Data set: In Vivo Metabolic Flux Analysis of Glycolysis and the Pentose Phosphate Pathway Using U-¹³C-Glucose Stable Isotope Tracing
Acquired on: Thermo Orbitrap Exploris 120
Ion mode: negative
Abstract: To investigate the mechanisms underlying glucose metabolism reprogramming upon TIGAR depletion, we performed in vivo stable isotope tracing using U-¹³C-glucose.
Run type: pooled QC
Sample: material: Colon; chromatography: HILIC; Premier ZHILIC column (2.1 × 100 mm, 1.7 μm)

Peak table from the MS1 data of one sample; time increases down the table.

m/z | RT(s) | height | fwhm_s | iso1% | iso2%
347.075 | 298 | 1.7e5 | 3 | - | -
167.035 | 298 | 5.8e4 | 3 | - | -
208.029 | 298 | 5.5e4 | 2 | - | -
377.084 | 298 | 5.2e4 | 5 | - | -
387.060 | 298 | 4.2e4 | 8 | - | -
348.087 | 298 | 2.6e5 | 2 | 15 | -
267.072 | 298 | 9.8e4 | 4 | 11 | -
362.994 | 299 | 5.5e4 | 5 | 18 | -
238.870 | 300 | 5.6e4 | 9 | - | -
220.083 | 300 | 4.0e4 | 3 | - | -
154.947 | 300 | 1.3e5 | 10 | - | -
172.958 | 300 | 1.0e5 | 10 | - | -
211.929 | 300 | 8.4e4 | 4 | - | -
211.919 | 300 | 8.3e4 | 15 | - | -
288.899 | 300 | 5.0e4 | 9 | - | -
370.923 | 300 | 4.4e4 | 8 | - | -
196.994 | 300 | 4.2e4 | 9 | - | -
195.906 | 301 | 2.8e5 | 8 | - | -
192.911 | 301 | 1.0e5 | 8 | - | -
196.903 | 301 | 9.8e4 | 8 | - | -
176.895 | 301 | 9.4e4 | 8 | - | -
271.941 | 301 | 9.2e4 | 15 | - | -
236.953 | 301 | 7.4e4 | 8 | - | -
229.930 | 301 | 7.1e4 | 9 | - | -
272.883 | 301 | 6.4e4 | 8 | - | -
240.871 | 301 | 8.3e4 | 9 | - | -
259.013 | 301 | 6.2e4 | 4 | - | -
328.058 | 301 | 4.1e4 | 12 | - | -
241.012 | 302 | 7.0e4 | 2 | - | -
296.052 | 302 | 4.0e5 | 5 | 8 | -
299.027 | 302 | 2.2e5 | 3 | - | -
306.943 | 302 | 1.6e5 | 2 | - | -
360.087 | 302 | 1.1e5 | 3 | 19 | -
208.119 | 302 | 8.4e4 | 30 | - | -
342.919 | 302 | 8.4e4 | 2 | - | -
351.971 | 302 | 5.8e4 | 3 | - | -
344.916 | 302 | 5.2e4 | 5 | - | -
272.007 | 302 | 5.1e4 | 2 | - | -
268.050 | 302 | 4.3e4 | 2 | - | -
329.989 | 302 | 3.3e5 | 5 | - | -
185.057 | 302 | 2.9e5 | 3 | - | -
243.027 | 302 | 2.4e5 | 4 | 11 | -
158.046 | 302 | 1.8e5 | 2 | - | -
331.984 | 302 | 1.0e5 | 5 | 15 | 16
250.093 | 302 | 8.1e4 | 3 | - | -
239.068 | 302 | 5.8e4 | 24 | - | -
303.233 | 302 | 4.7e4 | 25 | - | -
167.046 | 303 | 1.6e5 | 3 | - | -
269.968 | 303 | 1.1e5 | 5 | - | -
344.075 | 303 | 1.1e5 | 4 | - | -
203.087 | 303 | 3.2e5 | 3 | - | -
171.006 | 303 | 2.6e5 | 3 | - | -
215.046 | 303 | 2.5e5 | 3 | - | -
159.030 | 303 | 1.9e5 | 15 | - | -
173.009 | 303 | 1.5e5 | 3 | - | -
305.045 | 303 | 9.8e4 | 3 | - | -
348.039 | 303 | 5.6e4 | 3 | - | -
390.080 | 303 | 5.0e4 | 3 | - | -
212.033 | 303 | 4.4e4 | 2 | - | -
270.932 | 303 | 4.1e4 | 3 | - | -
290.034 | 304 | 3.8e5 | 3 | 13 | -
311.979 | 304 | 2.3e5 | 3 | - | -
277.953 | 304 | 2.2e5 | 3 | - | -
201.071 | 304 | 1.8e5 | 3 | - | -
296.039 | 304 | 1.4e5 | 5 | - | -
200.056 | 304 | 1.2e5 | 3 | - | -
253.056 | 304 | 4.9e4 | 6 | - | -
295.963 | 304 | 4.8e4 | 3 | - | -
203.075 | 304 | 4.6e4 | 3 | - | -
270.110 | 304 | 1.8e5 | 3 | - | -
202.072 | 304 | 1.7e5 | 3 | - | -
245.114 | 304 | 1.5e5 | 3 | - | -
312.016 | 304 | 4.5e4 | 4 | - | -
271.964 | 304 | 4.1e4 | 4 | - | -
305.064 | 305 | 1.3e5 | 5 | - | -
245.078 | 305 | 8.5e4 | 2 | - | -
282.038 | 305 | 8.0e4 | 3 | - | -
249.055 | 305 | 6.8e4 | 3 | - | -
151.040 | 305 | 5.2e4 | 3 | - | -
186.041 | 305 | 1.7e5 | 3 | - | -
344.040 | 305 | 1.5e5 | 3 | - | -
346.035 | 305 | 5.6e4 | 3 | - | -
223.028 | 305 | 4.7e4 | 24 | - | -
325.015 | 306 | 3.1e5 | 2 | 9 | 8
303.033 | 306 | 2.7e5 | 3 | - | -
286.060 | 306 | 2.1e5 | 3 | - | -
310.102 | 306 | 1.6e5 | 3 | - | -
345.037 | 306 | 1.1e5 | 3 | - | -
340.988 | 306 | 1.0e5 | 2 | - | -
166.984 | 306 | 8.8e4 | 9 | - | -
326.076 | 306 | 7.2e4 | 3 | - | -
377.085 | 306 | 5.3e4 | 3 | - | -
366.022 | 306 | 5.3e4 | 3 | - | -
151.013 | 306 | 4.1e4 | 2 | - | -
168.078 | 306 | 4.1e4 | 4 | - | -
239.115 | 306 | 4.0e5 | 4 | 11 | -
382.135 | 307 | 1.5e5 | 3 | 15 | -
191.984 | 307 | 4.1e5 | 39 | 7 | -
238.969 | 307 | 1.1e5 | 25 | - | -
216.981 | 307 | 8.7e4 | 3 | - | -
